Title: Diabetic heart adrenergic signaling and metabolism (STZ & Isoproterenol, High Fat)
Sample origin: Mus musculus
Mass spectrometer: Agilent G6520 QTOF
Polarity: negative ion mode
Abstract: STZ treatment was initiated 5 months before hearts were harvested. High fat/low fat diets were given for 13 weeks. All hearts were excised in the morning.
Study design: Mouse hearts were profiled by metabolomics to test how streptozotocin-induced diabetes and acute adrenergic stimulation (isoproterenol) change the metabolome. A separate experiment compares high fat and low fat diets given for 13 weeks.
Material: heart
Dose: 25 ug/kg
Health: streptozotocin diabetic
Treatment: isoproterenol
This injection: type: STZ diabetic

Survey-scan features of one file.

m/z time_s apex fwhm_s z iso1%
411.225 181 9.8e2 10 - -
458.245 181 9.2e2 13 - -
230.974 181 8.3e2 28 - -
218.975 181 8.1e2 8 - -
450.275 182 2.0e3 13 - -
382.223 182 9.3e2 4 - -
510.216 183 2.7e3 14 - -
323.173 183 2.4e3 9 - -
377.220 183 1.3e3 8 - -
863.500 183 1.1e3 11 - -
503.273 183 9.0e2 8 - -
469.270 183 8.8e2 8 - -
455.256 183 8.2e2 10 - -
820.567 183 8.1e2 7 - -
367.208 184 3.0e3 9 1 24
435.191 184 1.5e3 12 - -
135.041 184 1.3e3 42 - -
438.270 184 1.3e3 15 - -
241.203 184 8.4e2 36 - -
263.104 185 3.2e3 44 - -
60.989 185 1.7e3 32 - -
839.465 186 2.7e3 8 1 53
397.209 186 2.5e3 9 1 25
176.035 186 1.1e3 79 - -
407.143 186 1.1e3 53 - -
485.261 186 9.4e2 10 - -
168.056 187 3.8e3 45 1 16
482.295 187 3.8e3 21 - -
318.971 187 1.8e3 7 - -
441.236 187 1.5e3 11 - -
272.156 187 1.3e3 7 - -
361.184 187 1.1e3 10 - -
862.495 188 2.3e3 22 - -
441.231 188 1.7e3 13 - -
469.306 188 9.4e2 4 - -
872.537 188 8.4e2 13 - -
289.127 189 3.0e3 37 1 20
936.541 189 1.9e3 25 - -
864.484 189 1.4e3 23 - -
938.532 189 1.1e3 38 1 71
815.459 190 3.0e3 10 - -
397.141 190 8.7e2 8 - -
1186.109 191 1.0e3 9 1 39
213.113 192 4.4e3 39 - -
912.503 193 2.3e3 16 1 61
269.039 193 1.3e3 13 - -
937.545 193 1.2e3 25 - -
711.920 193 9.3e2 13 - -
268.970 194 3.3e3 9 - -
640.348 194 9.0e2 5 - -
588.407 195 2.8e3 14 1 38
248.961 195 1.0e3 65 - -
383.127 196 2.4e3 10 - -
305.202 196 1.8e3 9 - -
385.123 196 1.3e3 9 - -
493.319 196 1.2e3 10 - -
251.120 197 2.2e3 12 - -
445.350 197 1.8e3 35 - -
399.105 197 8.0e2 9 - -
319.212 198 9.3e2 13 - -
868.492 199 3.4e3 22 - -
446.316 199 2.7e3 11 - -
370.111 199 9.8e2 13 - -
246.140 199 8.8e2 11 - -
197.018 199 8.4e2 10 - -
436.254 200 1.4e3 7 - -
418.280 201 1.8e3 11 1 32
812.483 201 1.5e3 27 1 57
371.109 201 1.4e3 6 1 25
442.117 201 1.0e3 24 - -
937.972 201 8.3e2 89 - -
151.052 202 1.8e3 56 - -
815.483 202 1.4e3 7 - -
335.046 202 1.4e3 9 - -
460.326 202 1.1e3 12 - -
836.515 202 1.0e3 29 - -
237.103 203 2.4e3 11 - -
146.019 203 1.0e3 71 - -
337.171 203 9.1e2 12 - -
447.314 203 8.9e2 13 - -
283.016 204 1.9e3 31 - -
591.421 204 1.2e3 15 - -
120.033 204 1.1e3 14 - -
208.060 204 9.4e2 36 - -
555.134 204 9.1e2 30 - -
247.037 204 8.3e2 12 - -
590.421 205 3.1e3 16 1 40
291.186 205 2.7e3 12 - -
912.529 205 2.2e3 22 1 66
318.992 205 1.6e3 30 - -
410.216 205 1.3e3 9 - -
355.095 205 1.1e3 5 - -
465.116 205 9.0e2 6 - -
824.524 205 8.3e2 13 - -
872.529 206 1.2e3 36 1 56
399.235 206 1.2e3 11 - -
376.234 206 1.0e3 11 - -
843.487 207 4.2e3 16 1 69
275.154 207 2.5e3 13 1 26
560.410 207 1.4e3 14 - -
642.528 207 1.1e3 32 - -
471.057 207 8.0e2 27 - -
222.086 208 4.3e3 59 - -
914.514 208 1.5e3 38 1 68
205.042 208 1.1e3 32 - -
838.506 209 3.8e3 28 1 55
277.170 209 2.8e3 13 - -
260.060 209 1.8e3 34 - -
224.086 209 9.2e2 12 - -
572.409 209 8.6e2 14 - -
938.963 209 8.5e2 37 - -
554.307 209 8.2e2 19 - -
242.066 209 2.4e3 38 - -
409.292 209 2.2e3 13 - -
869.500 209 2.2e3 26 - -
323.153 209 2.0e3 15 - -
474.342 209 1.5e3 13 - -
410.131 209 1.4e3 30 - -
547.149 209 1.1e3 14 - -
219.029 209 1.1e3 23 - -
269.233 209 9.0e2 12 - -
384.210 210 1.5e3 15 - -
870.518 210 1.4e3 23 1 39
683.569 210 1.3e3 21 - -
898.526 210 9.8e2 15 - -
764.491 210 8.4e2 41 - -
616.440 211 4.0e3 22 - -
384.205 211 1.3e3 12 - -
381.267 211 8.8e2 10 - -
182.065 211 8.4e2 36 - -
320.990 211 8.1e2 34 - -
283.123 212 2.0e3 9 - -
796.497 212 1.1e3 6 - -
615.503 212 9.9e2 24 - -
381.261 212 8.7e2 8 - -
847.588 212 8.2e2 29 - -
269.231 213 9.4e2 12 - -
227.189 213 8.5e2 35 - -
620.572 213 8.2e2 70 - -
617.444 214 1.7e3 25 - -
383.280 214 1.5e3 11 - -
341.249 214 1.3e3 6 - -
845.503 214 1.2e3 18 - -
170.070 214 9.9e2 30 - -
862.523 215 2.5e3 63 1 62
822.539 215 1.5e3 20 - -
385.294 215 1.2e3 5 - -
479.157 215 1.0e3 22 - -
114.023 216 3.7e3 36 - -
258.062 216 3.6e3 49 - -
229.008 216 1.0e3 10 - -
812.490 216 8.9e2 5 - -
313.220 216 8.4e2 7 - -
212.078 217 1.8e3 23 - -
925.472 217 9.8e2 4 - -
343.248 218 3.0e3 11 1 25
957.522 218 1.2e3 11 - -
360.282 219 1.5e3 14 - -
360.205 219 9.5e2 17 - -
249.172 220 1.5e3 15 - -
325.290 220 1.3e3 11 - -
499.343 220 9.9e2 12 - -
385.178 221 4.0e3 14 - -
409.219 221 2.5e3 14 - -
733.369 221 1.3e3 14 - -
219.129 221 1.3e3 7 - -
219.030 221 1.1e3 11 - -
734.377 221 1.0e3 17 1 74
423.228 221 9.7e2 13 - -
368.216 221 8.2e2 14 - -
153.083 222 9.1e2 18 - -
677.426 222 8.0e2 11 - -
743.446 223 2.4e3 40 - -
387.190 223 2.3e3 11 - -
193.111 223 1.7e3 9 - -
410.225 223 1.2e3 12 - -
313.212 223 1.1e3 8 - -
121.095 223 9.2e2 14 - -
958.521 223 8.1e2 19 - -
191.170 224 3.5e3 13 1 19
922.460 224 3.1e3 46 1 65
229.184 224 2.7e3 14 1 25
411.226 224 1.4e3 15 - -
539.261 224 1.3e3 12 - -
443.128 224 1.0e3 9 - -
858.505 224 9.1e2 22 - -
711.913 224 8.2e2 49 - -
845.516 224 8.2e2 14 - -
940.432 224 8.0e2 19 - -
860.515 225 3.8e3 41 1 59
387.185 225 2.8e3 8 - -
175.139 225 2.1e3 14 - -
135.110 225 1.9e3 16 - -
776.502 225 1.3e3 10 - -
349.203 225 1.2e3 12 - -
299.237 225 1.2e3 6 - -
395.203 225 1.2e3 10 - -
846.574 226 1.5e3 68 - -
410.136 226 1.1e3 9 - -
824.518 226 1.1e3 12 - -
